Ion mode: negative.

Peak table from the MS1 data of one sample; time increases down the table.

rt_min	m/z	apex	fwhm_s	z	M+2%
10.94	122.895	9.1e0	4	-	-
10.94	199.798	8.1e0	5	-	-
10.95	100.930	3.5e1	11	-	-
10.95	134.895	2.9e1	16	-	-
10.95	197.806	1.8e1	6	-	-
10.95	153.873	1.0e1	4	-	-
10.96	160.842	1.7e1	6	-	-
10.96	145.930	1.4e1	4	-	-
10.96	143.868	5.1e0	3	-	-
10.97	146.941	1.2e1	5	-	-
10.97	785.479	5.1e0	5	-	-
10.98	162.836	1.8e1	7	-	-
10.98	173.871	1.7e1	5	-	-
10.98	183.018	1.1e1	4	-	-
10.99	162.985	1.5e1	3	-	-
10.99	206.824	7.1e0	6	-	-
11.00	174.880	9.7e0	4	-	-
11.01	137.008	3.4e1	3	-	-
11.01	103.918	1.1e1	5	-	-
11.01	122.896	9.1e0	4	-	-
11.01	564.318	5.1e0	4	-	-
11.01	227.802	4.1e0	6	-	-
11.03	177.845	5.1e0	5	-	-
11.04	125.928	2.2e1	23	-	-
11.04	172.866	1.2e1	4	-	-
11.04	170.830	1.0e1	7	-	-
11.04	486.272	4.1e0	5	-	-
11.04	177.857	3.0e0	4	-	-
11.05	265.146	1.8e1	11	-	-
11.05	118.993	9.1e0	9	-	-
11.06	125.875	3.3e1	28	-	-
11.06	174.869	1.3e1	4	-	-
11.06	172.825	1.0e1	5	-	-
11.06	155.869	7.1e0	5	-	-
11.07	146.936	1.2e1	5	-	-
11.07	170.841	1.0e1	7	-	-
11.08	129.935	4.1e0	4	-	-
11.09	161.864	9.4e0	6	-	-
11.09	187.844	8.1e0	5	-	-
11.09	134.890	2.6e1	4	-	-
